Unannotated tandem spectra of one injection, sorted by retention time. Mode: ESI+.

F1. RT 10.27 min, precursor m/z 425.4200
mass_to_charge = { 322.2954,407.2257,267.1584,184.1776,408.2708,285.1180,409.1652,323.3132,406.1796,389.2351 };
abundance = { 100,85,33,32,26,23,21,20,19,17 };

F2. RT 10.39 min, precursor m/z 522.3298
mass_to_charge = { 184.0571,504.2770,451.1734,505.2783,315.1275,506.0730,452.0658,185.0691,512.6583,484.8345 };
abundance = { 100,79,22,16,12,5,4,4,4,3 };

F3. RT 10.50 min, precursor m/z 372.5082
mass_to_charge = { 300.2464,116.1347,282.2457,354.3230,301.2014,336.2820,283.2733,355.2770,117.0140 };
abundance = { 100,65,36,30,17,8,7,6,5 };

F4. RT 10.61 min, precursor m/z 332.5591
mass_to_charge = { 240.2674,313.1679,295.1224,314.2113,189.1317,296.1877,241.1870,275.1533,267.1693,191.1135 };
abundance = { 100,91,30,18,12,10,9,8,6,6 };

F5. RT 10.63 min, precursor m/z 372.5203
mass_to_charge = { 283.2207,354.2822,300.2219,116.1201,353.1208,284.2338,301.2280,310.2739,282.2515,268.1700 };
abundance = { 100,32,30,27,26,18,14,13,10,8 };

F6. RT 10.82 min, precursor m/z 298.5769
mass_to_charge = { 279.3056,280.0669,245.2410,279.1191,282.3344,183.1053,149.0846,156.9903,237.2096,170.0531 };
abundance = { 100,89,86,83,77,65,64,55,42,33 };

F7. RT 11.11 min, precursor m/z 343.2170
mass_to_charge = { 325.2361,215.1712,227.1226,186.1916,323.1406,187.1275,269.0674,241.0548,203.1884,229.1805 };
abundance = { 100,61,54,50,45,27,27,27,26,25 };

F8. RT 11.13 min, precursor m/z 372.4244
mass_to_charge = { 353.2164,325.2137,258.9987,335.2024,355.2773,354.2888,268.2231,310.2777,245.0672,282.1574 };
abundance = { 100,45,32,30,28,22,19,12,11,11 };

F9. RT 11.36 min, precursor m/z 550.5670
mass_to_charge = { 236.0761,533.2285,343.1595,393.1420,532.3007,294.0404,237.0711,447.1295,504.2968,534.1837 };
abundance = { 100,25,20,18,16,16,14,12,12,8 };

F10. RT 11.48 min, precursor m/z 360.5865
mass_to_charge = { 268.2933,269.2689,341.2748,301.1221 };
abundance = { 100,24,12,3 };

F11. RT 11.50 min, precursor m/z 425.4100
mass_to_charge = { 407.2598,365.1676,408.2600,406.2543,405.2148,389.2388,366.1262,281.0948,349.1602,282.1075 };
abundance = { 100,84,35,18,18,16,14,13,8,8 };

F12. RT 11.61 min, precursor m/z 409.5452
mass_to_charge = { 267.1199,309.1639,321.1937,213.0947,391.2412,263.1339,195.1021,295.1014,268.1544,251.1456 };
abundance = { 100,41,36,30,17,16,14,14,13,13 };

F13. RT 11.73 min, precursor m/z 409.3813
mass_to_charge = { 267.0541,391.2520,268.1471,335.0969,334.1585,378.1105,321.1890,213.1196,309.1596,263.2243 };
abundance = { 100,68,51,46,46,35,35,32,28,17 };

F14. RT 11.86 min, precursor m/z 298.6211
mass_to_charge = { 279.2227,225.0253,180.1139,251.1720,269.2715,189.0220,252.3011,270.9282,159.0096,253.1603 };
abundance = { 100,40,40,23,23,21,21,21,20,20 };

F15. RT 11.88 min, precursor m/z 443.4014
mass_to_charge = { 425.2238,423.2928,311.2505,426.2742,424.2939,265.2476,406.1816,266.1378,407.1992,379.2775 };
abundance = { 100,84,55,55,51,34,27,24,23,21 };

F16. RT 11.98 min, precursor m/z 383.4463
mass_to_charge = { 365.2083,337.2536,339.2363,319.2380,323.1920,347.2014,366.1530,227.1829,267.1435,266.1755 };
abundance = { 100,33,27,22,19,18,16,14,13,11 };

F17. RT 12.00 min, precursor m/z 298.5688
mass_to_charge = { 279.9843,279.1923,237.1155,251.9470,271.3030,268.9593,257.2094,269.1512,147.0533,203.1470 };
abundance = { 100,73,44,40,37,35,34,31,29,28 };

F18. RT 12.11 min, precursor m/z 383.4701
mass_to_charge = { 365.1942,364.1634,337.1247,323.1946,243.2089,336.2360,229.1691,159.0889,321.1491,347.2452 };
abundance = { 100,65,39,33,22,20,18,18,18,15 };

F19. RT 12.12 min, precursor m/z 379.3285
mass_to_charge = { 253.1265,309.2032,295.1931,293.1665,145.0595,267.1739,199.1049,323.2359,171.1252,159.1160 };
abundance = { 100,84,71,38,26,24,24,20,19,18 };

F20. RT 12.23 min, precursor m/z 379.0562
mass_to_charge = { 171.1003,159.0681,157.1180,253.1354,251.1366,197.1184,293.1867,211.1189,185.1712,172.1073 };
abundance = { 100,86,51,46,40,40,30,23,18,16 };

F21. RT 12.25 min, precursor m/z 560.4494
mass_to_charge = { 427.2853,542.2877,409.3116,543.2177,391.2973,393.1737,401.2449,392.2658,541.0038,514.2435 };
abundance = { 100,94,52,43,41,30,25,24,21,17 };

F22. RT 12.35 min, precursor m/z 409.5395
mass_to_charge = { 269.1262,211.1418,391.3029,270.1102,251.1557,212.0856,267.1159,225.1225,199.1202,321.1852 };
abundance = { 100,77,18,17,14,11,11,9,9,7 };

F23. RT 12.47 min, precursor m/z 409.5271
mass_to_charge = { 269.1387,211.1313,391.2772,270.1923,251.1070,285.1792,267.1292,392.2915,173.0970,281.2040 };
abundance = { 100,61,31,17,13,13,11,10,8,7 };

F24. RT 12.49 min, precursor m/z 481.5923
mass_to_charge = { 453.3287,355.1977,356.2187,407.1034,462.2367,463.1414,409.1414,465.2891,463.3686 };
abundance = { 100,61,15,7,7,6,4,4,4 };

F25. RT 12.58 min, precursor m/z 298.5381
mass_to_charge = { 279.0928,183.1192,241.1472,222.8093,211.0843,221.2408,227.1292,119.1154,185.0219,180.0829 };
abundance = { 100,52,44,42,41,38,38,34,34,33 };

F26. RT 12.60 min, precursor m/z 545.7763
mass_to_charge = { 529.2852,526.3396,527.3920,521.5390,287.1659,385.0255,500.8777,501.2534,528.1075,528.4431 };
abundance = { 100,77,68,43,40,37,32,32,30,29 };

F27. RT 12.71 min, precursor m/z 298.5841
mass_to_charge = { 255.2026,215.0333,197.0566,201.0530,203.0844,169.1815,280.9592,158.0844,195.0579,253.1615 };
abundance = { 100,98,87,78,72,65,61,60,57,57 };

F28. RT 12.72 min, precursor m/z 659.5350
mass_to_charge = { 491.2691,492.2991,369.2453,641.3238,459.2343,598.3463,509.2214,623.4160,275.1622,640.4293 };
abundance = { 100,29,13,8,6,5,4,4,4,4 };

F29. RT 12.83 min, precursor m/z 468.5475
mass_to_charge = { 437.2099,135.1600,451.3677,450.3067,203.0912,426.3680,189.0623,283.1282,147.1059,161.1337 };
abundance = { 100,74,74,68,61,54,53,51,49,38 };

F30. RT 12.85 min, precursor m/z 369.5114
mass_to_charge = { 227.1505,321.2270,351.2405,324.3205,229.1765,309.1952,187.1044,271.0725,255.1349,225.1631 };
abundance = { 100,74,64,59,55,36,33,32,31,27 };

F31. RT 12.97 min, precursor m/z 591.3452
mass_to_charge = { 313.0250,589.3784,411.3189,553.3488,412.3023,429.3188,554.3074,572.4317,314.0435,574.9836 };
abundance = { 100,88,57,30,25,19,14,12,12,11 };

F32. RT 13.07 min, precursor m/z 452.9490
mass_to_charge = { 312.3521,313.3333,411.1957,309.1402,325.1362,413.2007,310.3663,431.8703,295.1130,432.2972 };
abundance = { 100,23,23,22,17,16,10,9,7,7 };

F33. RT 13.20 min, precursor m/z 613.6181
mass_to_charge = { 569.2936,570.3049,445.2241,595.3047,571.2531,596.2653,463.3139,310.0717,469.1396,535.2935 };
abundance = { 100,32,17,10,6,6,6,6,5,5 };

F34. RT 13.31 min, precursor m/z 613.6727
mass_to_charge = { 569.2917,331.1347,595.3157,535.2534,570.2744,597.2780,577.2239,313.1424,596.2301,332.1567 };
abundance = { 100,87,80,55,38,37,33,32,30,27 };

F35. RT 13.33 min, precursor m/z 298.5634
mass_to_charge = { 278.3031,159.0770,225.1138,243.2143,241.1516,152.1155,268.9594,296.0546,187.1053,254.7723 };
abundance = { 100,83,77,75,73,53,51,49,48,48 };

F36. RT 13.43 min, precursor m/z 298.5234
mass_to_charge = { 175.1469,215.2092,281.2000,256.2887,228.1155,265.1469,199.0565,279.0893,270.2094,148.1122 };
abundance = { 100,97,89,84,82,81,70,69,61,58 };

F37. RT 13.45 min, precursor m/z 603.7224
mass_to_charge = { 483.3568,599.2215,585.2592,484.2748,523.3416,586.4420,584.4370,601.3419,561.1088,562.2123 };
abundance = { 100,30,26,24,20,18,17,14,13,13 };

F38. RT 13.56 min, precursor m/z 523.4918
mass_to_charge = { 210.9743,441.1801,506.4126,505.2930,443.1146,477.1680,463.1776,212.0625,385.1932,397.1013 };
abundance = { 100,65,65,59,59,58,52,39,37,37 };

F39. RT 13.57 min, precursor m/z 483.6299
mass_to_charge = { 227.0527,465.2735,171.0822,466.3202,188.9918,229.0515,228.0845,283.1032,337.1879,329.1251 };
abundance = { 100,25,18,10,8,8,6,6,6,5 };

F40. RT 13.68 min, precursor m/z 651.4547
mass_to_charge = { 505.3340,463.2599,395.1463,506.3346,491.3189,464.2542,227.0642,477.2303,211.0294,633.3298 };
abundance = { 100,46,33,24,15,12,11,10,9,8 };

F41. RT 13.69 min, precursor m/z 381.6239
mass_to_charge = { 362.2758,363.0701,279.1924,219.0530,271.1781,196.1196,175.0309,339.2437,367.4013,321.1754 };
abundance = { 100,90,66,54,50,45,43,36,35,35 };

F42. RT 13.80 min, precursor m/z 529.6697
mass_to_charge = { 510.3748,495.5848,492.5627,527.3735,511.3649,341.2689,525.3754,195.0832,509.3603,508.9708 };
abundance = { 100,76,75,72,63,55,43,42,41,41 };

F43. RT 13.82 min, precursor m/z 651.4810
mass_to_charge = { 613.3494,614.3091,649.3876,615.3328,603.4396,505.3430,633.3378,632.3340,483.2190,442.3382 };
abundance = { 100,46,20,15,9,8,7,6,5,5 };

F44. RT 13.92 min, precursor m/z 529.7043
mass_to_charge = { 360.3208,361.3095,513.2952,399.3116,511.4404,411.3125,510.1742,483.2807,467.2719,510.4346 };
abundance = { 100,26,22,21,15,14,14,13,13,12 };

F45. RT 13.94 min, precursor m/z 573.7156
mass_to_charge = { 556.4908,538.4897,555.3458,411.3568,455.2794,280.2626,557.5002,259.2255,539.2822,554.4655 };
abundance = { 100,46,30,26,24,23,20,17,16,14 };

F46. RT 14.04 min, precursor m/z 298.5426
mass_to_charge = { 279.1993,182.2001,189.1471,203.1519,171.0816,280.1652,281.1470,158.0846,144.0468,101.0217 };
abundance = { 100,80,74,67,67,60,50,48,45,37 };

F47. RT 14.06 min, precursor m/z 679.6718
mass_to_charge = { 505.3007,491.2969,423.1517,506.3266,492.2513,424.1911,227.0808,249.0305,213.1012,197.0646 };
abundance = { 100,88,48,21,16,9,9,8,7,7 };

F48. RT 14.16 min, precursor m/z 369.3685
mass_to_charge = { 323.2369,351.2044,227.1576,269.1797,270.2436,309.2307,187.1219,229.1619,215.1479,245.1058 };
abundance = { 100,90,80,61,56,46,44,42,40,34 };

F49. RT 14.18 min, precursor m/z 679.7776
mass_to_charge = { 505.2942,491.2804,423.1494,661.2151,492.3983,422.1159,521.3480,249.0707,381.2946,506.3508 };
abundance = { 100,76,54,44,26,24,24,24,23,23 };

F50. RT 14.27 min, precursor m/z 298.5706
mass_to_charge = { 255.1861,227.0579,161.1198,270.2670,228.1590,241.0105,214.2730,156.9625,213.1304,256.1458 };
abundance = { 100,36,22,21,19,17,17,17,16,14 };

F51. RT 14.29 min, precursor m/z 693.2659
mass_to_charge = { 505.3071,437.2079,506.2613,227.1051,249.0123,211.0035,691.2706,438.2326,309.1826,311.2754 };
abundance = { 100,39,34,12,11,9,7,6,6,5 };

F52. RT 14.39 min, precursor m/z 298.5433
mass_to_charge = { 251.2407,227.0618,139.1087,268.1790,280.1092,202.1468,270.0840,273.8027,194.9908,209.0530 };
abundance = { 100,84,84,62,60,39,38,34,34,29 };

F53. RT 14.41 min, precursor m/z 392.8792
mass_to_charge = { 148.9926,279.0384,268.1339,166.9777,281.0807,113.0834,260.7334,335.1980,251.0586,307.1425 };
abundance = { 100,37,36,20,18,16,14,10,10,10 };

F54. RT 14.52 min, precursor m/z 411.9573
mass_to_charge = { 393.2673,301.0955,394.2102,269.1402,273.0420,392.3889,395.2141,171.0214,354.1996,259.1299 };
abundance = { 100,51,34,16,15,14,12,9,9,9 };

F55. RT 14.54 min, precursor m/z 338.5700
mass_to_charge = { 303.2913,321.3175,123.1187,255.1997,268.2566,151.1446,304.1548,177.0522,198.1228,254.2153 };
abundance = { 100,81,12,11,10,8,8,8,8,8 };

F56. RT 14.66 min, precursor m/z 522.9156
mass_to_charge = { 270.2707,505.3595,297.0628,458.1471,299.2988,350.9580,506.4954,504.3616,435.2001,338.9296 };
abundance = { 100,47,40,38,29,27,27,25,24,24 };

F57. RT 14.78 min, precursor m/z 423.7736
mass_to_charge = { 391.2375,155.1335,392.2619,281.1324,259.0764,407.3391,406.2568,265.0621,195.1521,266.0936 };
abundance = { 100,35,25,25,23,21,19,19,12,11 };

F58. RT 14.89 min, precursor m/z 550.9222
mass_to_charge = { 298.3132,535.3120,299.3194,465.0382,296.2648,425.2267,379.2673,419.2749,504.3445,295.0743 };
abundance = { 100,35,32,6,5,4,3,3,3,3 };

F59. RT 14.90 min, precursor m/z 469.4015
mass_to_charge = { 451.2981,283.1456,402.2094,270.1675,313.2272,424.2380,433.1357,325.2719,217.1519,422.4834 };
abundance = { 100,64,59,54,48,46,45,43,37,33 };

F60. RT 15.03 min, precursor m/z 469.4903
mass_to_charge = { 451.2739,283.1886,467.2377,452.3480,409.3482,450.3097,410.3219,357.1421,413.1892,311.0712 };
abundance = { 100,38,25,23,21,19,17,13,12,11 };

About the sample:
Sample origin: Fungi
Acquired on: amaZon X
Preparation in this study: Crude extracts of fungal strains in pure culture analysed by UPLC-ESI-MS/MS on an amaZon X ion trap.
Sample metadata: material: crude extract of pure fungal culture; method: UPLC-ESI-MS/MS, amaZon X; setting: root endosphere isolate
Dataset: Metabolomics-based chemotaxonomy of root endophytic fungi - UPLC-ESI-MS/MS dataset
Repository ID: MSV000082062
